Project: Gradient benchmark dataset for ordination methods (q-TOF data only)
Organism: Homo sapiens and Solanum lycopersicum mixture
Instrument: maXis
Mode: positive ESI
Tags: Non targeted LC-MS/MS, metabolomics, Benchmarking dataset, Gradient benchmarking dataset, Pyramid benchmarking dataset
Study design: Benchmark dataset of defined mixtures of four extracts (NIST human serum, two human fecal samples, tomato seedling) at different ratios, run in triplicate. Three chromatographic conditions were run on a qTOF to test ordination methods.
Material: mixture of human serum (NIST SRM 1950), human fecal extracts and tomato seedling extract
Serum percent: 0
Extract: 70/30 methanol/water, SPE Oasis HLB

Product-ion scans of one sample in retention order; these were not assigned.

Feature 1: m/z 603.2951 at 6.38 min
x = np.array([601.3672, 584.3517, 419.2751, 378.2682, 377.2669, 341.0557, 339.2199, 249.0046, 230.9850, 214.0445, 212.9807, 199.0446, 165.0924, 115.0355])
I = np.array([5, 3, 10, 31, 100, 7, 4, 7, 9, 6, 6, 3, 5, 4])

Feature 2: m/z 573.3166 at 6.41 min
x = np.array([314.2766, 313.2733, 261.0376, 239.2368, 155.0100, 98.9836])
I = np.array([24, 100, 3, 4, 15, 5])

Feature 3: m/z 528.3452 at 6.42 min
x = np.array([493.3140, 492.3104, 382.2023, 340.2719, 339.2681, 330.1702, 321.2576, 297.2570, 295.2430, 236.0916, 231.1745, 229.1951, 229.1585, 218.0813, 215.1792, 211.1484, 203.1423, 201.1638, 187.1473, 177.1271, 175.1476, 161.1319, 159.1161, 154.0495, 149.1319, 147.1161, 136.0381, 135.1158])
I = np.array([32, 100, 9, 13, 55, 8, 25, 9, 8, 37, 9, 9, 16, 12, 26, 14, 9, 15, 9, 9, 9, 12, 9, 10, 11, 10, 7, 10])

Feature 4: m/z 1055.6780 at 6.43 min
x = np.array([529.3358, 528.3317, 511.3251, 510.3210, 494.3167, 493.3142, 492.3105, 339.2684])
I = np.array([8, 24, 10, 33, 5, 31, 100, 8])

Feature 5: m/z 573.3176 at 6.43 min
x = np.array([314.2774, 313.2736, 261.0381, 239.2370, 155.0089])
I = np.array([23, 100, 4, 3, 14])

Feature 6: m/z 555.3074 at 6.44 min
x = np.array([553.3281, 552.3212, 534.3119, 492.3202, 314.2772, 313.2751, 239.2355, 156.0129, 155.0098, 109.1006, 109.0259, 98.9830, 95.0851])
I = np.array([3, 4, 4, 5, 7, 27, 9, 8, 100, 9, 4, 22, 6])

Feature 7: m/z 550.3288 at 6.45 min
x = np.array([548.3625, 548.3004, 548.2351, 547.3437, 534.3096, 533.3084, 532.3058, 531.2882, 530.2892, 514.2969, 506.3287, 504.2697, 494.0040, 492.3169, 339.2634, 256.0597, 236.0916, 229.1959, 225.0690, 203.1131, 201.1263, 187.1472, 185.1340, 159.1132, 142.1229, 123.1159, 123.0800, 105.0697])
I = np.array([6, 41, 5, 6, 7, 40, 100, 8, 10, 8, 4, 5, 4, 12, 4, 4, 4, 7, 4, 4, 5, 6, 5, 5, 4, 5, 6, 4])

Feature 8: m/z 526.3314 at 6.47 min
x = np.array([493.3162, 492.3119, 490.2968, 340.2697, 339.2676, 338.2568, 337.2560, 321.2582, 243.1724, 236.0916, 229.1949, 229.1574, 225.1625, 218.0777, 215.1810, 213.1654, 211.1465, 201.1609, 187.1483, 177.1291, 175.1519, 161.1300, 159.1160, 154.0475, 147.1173, 136.0395, 135.1129, 119.0857])
I = np.array([29, 100, 14, 16, 64, 13, 34, 33, 19, 48, 14, 24, 14, 17, 43, 23, 18, 17, 15, 13, 13, 21, 15, 13, 22, 17, 13, 13])

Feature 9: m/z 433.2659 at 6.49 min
x = np.array([431.2438, 405.1654, 375.2514, 373.2312, 355.2243, 339.2268, 331.2207, 329.2056, 291.1263, 265.1072, 255.2089, 173.0227, 170.0930, 165.0950, 161.1281, 158.0919, 156.0773, 152.0831, 149.0972, 135.1197, 135.0757, 133.1005, 121.0991, 109.0613])
I = np.array([84, 62, 52, 81, 65, 43, 100, 67, 26, 27, 42, 32, 29, 36, 38, 28, 32, 49, 39, 48, 28, 25, 35, 40])

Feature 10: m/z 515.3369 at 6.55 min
x = np.array([515.3313, 473.2001, 353.2697, 335.2592, 262.2261, 261.2216, 243.2117, 201.1635, 187.1480, 173.1322, 163.1473, 161.1345, 159.1158, 149.1321, 147.1180, 145.1013, 139.0470, 135.1158, 133.0990, 131.0856, 123.1158, 121.0995, 119.0831, 109.1003, 107.0834, 105.0695, 95.0843, 93.0699])
I = np.array([15, 8, 9, 28, 22, 100, 29, 8, 21, 23, 19, 12, 14, 32, 16, 20, 9, 27, 10, 14, 14, 21, 9, 20, 11, 7, 23, 8])

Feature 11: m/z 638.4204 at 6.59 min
x = np.array([638.4197, 636.2653, 596.2495, 595.2884, 595.2433, 487.3397, 469.3391, 333.0248, 315.1883, 313.2695, 311.2532, 309.1309, 264.9559, 249.1485, 245.1560, 239.2363, 223.1693, 221.1951, 205.1617, 186.1394, 183.0633, 156.0373, 152.0716, 148.0412, 135.0635, 134.0593, 134.0289, 84.9578])
I = np.array([6, 4, 4, 5, 5, 4, 6, 4, 4, 9, 5, 4, 5, 6, 4, 11, 5, 4, 6, 6, 4, 4, 67, 4, 6, 100, 6, 4])

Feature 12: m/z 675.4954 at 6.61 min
x = np.array([350.2391, 349.2362])
I = np.array([19, 100])

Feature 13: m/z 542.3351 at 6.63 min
x = np.array([485.2562, 484.2526, 483.2494, 439.2216, 338.2790, 337.2744, 146.9813, 104.1063])
I = np.array([4, 24, 100, 3, 3, 15, 22, 36])

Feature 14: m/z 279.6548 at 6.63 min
x = np.array([246.9856, 228.9806, 216.9789, 214.9627, 210.9705, 198.9669, 192.9594, 190.9627, 185.0766, 184.0741, 181.0294, 180.9572, 172.9523, 163.0134, 162.9473, 154.9437, 149.0138, 136.9292, 135.9224, 130.9996, 124.9974, 118.9189, 112.9911, 105.0698, 104.1057, 98.9815, 95.0852, 86.0951])
I = np.array([6, 20, 60, 3, 4, 23, 7, 55, 7, 100, 4, 15, 20, 8, 10, 8, 12, 15, 6, 10, 19, 5, 21, 3, 54, 4, 8, 9])

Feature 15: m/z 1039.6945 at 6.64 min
x = np.array([522.3509, 521.3448, 520.3405, 502.3292, 184.0734, 104.1063])
I = np.array([6, 28, 100, 6, 28, 14])

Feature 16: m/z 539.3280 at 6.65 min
x = np.array([503.3300, 502.3350, 502.2717, 484.2525, 483.2503, 473.1977, 439.2051, 338.2758, 337.2747, 337.2038, 319.1959, 240.1038, 184.0738, 146.9814, 104.1064, 86.0944])
I = np.array([4, 10, 4, 6, 100, 11, 4, 5, 20, 12, 3, 5, 10, 22, 58, 5])

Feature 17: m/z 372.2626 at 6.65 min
x = np.array([271.1681, 240.2668, 201.0901, 183.0807, 177.1273, 175.0741, 173.0979, 173.0592, 163.0751, 161.0597, 159.1166, 150.0631, 149.0576, 147.0812, 145.0667, 143.0878, 137.0235, 135.1116, 133.0653, 132.0516, 131.0485, 124.0458, 123.0446, 107.0471, 103.0521, 95.0841, 85.0258, 79.0465])
I = np.array([12, 5, 6, 8, 5, 15, 5, 16, 11, 12, 7, 8, 33, 11, 15, 9, 27, 5, 14, 8, 35, 8, 100, 11, 25, 9, 8, 5])

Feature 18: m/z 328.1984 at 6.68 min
x = np.array([222.0699, 216.9814, 187.0736, 163.0376, 161.0598, 152.1061, 132.0492, 131.0476, 121.1010, 113.0790, 104.0555, 103.0539, 96.0520])
I = np.array([4, 4, 4, 4, 19, 6, 10, 100, 6, 4, 11, 67, 4])

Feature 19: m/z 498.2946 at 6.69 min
x = np.array([336.2887, 326.2656, 314.2774, 313.2740, 280.2617, 257.2467, 239.2414, 173.0212, 155.0109, 144.0818, 106.0495, 98.9838])
I = np.array([6, 11, 20, 100, 4, 4, 8, 8, 15, 17, 5, 12])

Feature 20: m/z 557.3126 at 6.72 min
x = np.array([314.2794, 313.2740, 275.2587, 257.2489, 240.2425, 239.2380, 221.2264, 191.0021, 137.1315, 123.1158, 109.1002, 95.0846])
I = np.array([17, 100, 3, 14, 11, 59, 5, 4, 3, 5, 10, 6])

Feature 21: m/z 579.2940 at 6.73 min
x = np.array([445.2951, 395.2816, 354.2724, 353.2681, 341.0548, 249.0077, 230.9937, 212.9803, 155.0098, 149.0206])
I = np.array([3, 4, 15, 100, 7, 11, 9, 5, 8, 3])

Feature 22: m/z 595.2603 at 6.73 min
x = np.array([577.2321, 559.2322, 535.2244, 387.2377, 375.0237, 370.2364, 369.2346, 357.0148, 339.2916, 332.2220, 331.2161, 313.2714, 313.2020, 302.9862, 301.9918, 300.9913, 295.1992, 283.9776, 282.9808, 266.9749, 264.9700, 246.9617, 242.9857, 228.9480, 219.0196, 201.0081, 162.9899, 98.9756])
I = np.array([7, 6, 9, 12, 21, 7, 12, 6, 18, 11, 36, 7, 19, 8, 14, 100, 7, 7, 84, 6, 41, 10, 9, 7, 15, 13, 9, 6])

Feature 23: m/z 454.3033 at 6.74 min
x = np.array([314.2786, 313.2749, 282.2799, 257.2491, 187.1506, 175.1085, 155.0114, 149.0978, 135.0816, 123.1147, 98.9853, 95.0868])
I = np.array([15, 100, 9, 10, 3, 4, 7, 5, 3, 3, 5, 5])

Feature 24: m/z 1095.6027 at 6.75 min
x = np.array([541.2938, 540.2925, 539.2905, 538.3107, 537.3065, 314.2782, 313.2738, 257.2518, 240.2405, 239.2374, 209.0130, 191.0027])
I = np.array([9, 26, 100, 7, 22, 3, 15, 5, 4, 33, 4, 9])

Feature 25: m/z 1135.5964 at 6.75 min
x = np.array([581.2880, 580.2881, 579.2827, 539.2966, 355.2742, 354.2707, 353.2676, 341.0547, 249.0017, 239.2401, 230.9956])
I = np.array([6, 25, 96, 12, 5, 19, 100, 5, 5, 4, 4])

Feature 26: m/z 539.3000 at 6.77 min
x = np.array([539.3037, 537.3054, 313.2690, 257.2440, 239.2406, 190.9997, 189.1241, 151.0089, 132.9939, 127.0395, 111.0434, 109.1024, 109.0291])
I = np.array([12, 100, 11, 5, 13, 7, 3, 4, 7, 5, 11, 5, 10])

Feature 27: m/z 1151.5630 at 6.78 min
x = np.array([614.2559, 613.2603, 597.2576, 596.2496, 595.2500, 339.2859, 155.0708])
I = np.array([5, 17, 8, 23, 100, 5, 7])

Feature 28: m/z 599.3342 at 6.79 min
x = np.array([340.2943, 339.2906, 265.2534, 261.0400, 173.0209, 155.0110, 135.1168, 109.1023, 98.9837])
I = np.array([27, 100, 7, 5, 6, 18, 5, 3, 8])

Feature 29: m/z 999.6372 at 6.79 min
x = np.array([481.3018, 455.3132, 453.3039, 451.2947, 440.3232, 439.3273, 438.3148, 437.3079, 435.2893, 419.2973, 409.3204, 393.3182, 391.3005, 313.2748, 247.1701, 236.1360, 235.1322, 203.1807, 203.1416, 201.1630, 191.1796, 191.1427, 189.1639, 189.1313, 187.1482, 185.1299, 175.1472, 173.1314])
I = np.array([55, 14, 48, 16, 14, 44, 35, 100, 31, 23, 16, 17, 21, 15, 18, 18, 63, 59, 22, 44, 72, 25, 32, 18, 60, 16, 22, 21])

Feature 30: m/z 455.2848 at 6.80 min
x = np.array([313.2710, 231.1360, 229.0463, 207.1730, 206.1490, 205.1283, 190.1368, 189.1699, 175.1496, 175.1068, 173.1023, 173.0235, 161.1324, 155.0123, 147.1149, 145.0969, 135.1188, 133.1019, 131.0832, 109.0993, 107.0858, 105.0694, 98.9841, 95.0870])
I = np.array([8, 5, 10, 5, 5, 5, 6, 5, 7, 5, 6, 10, 15, 100, 7, 5, 9, 7, 7, 10, 6, 8, 75, 6])
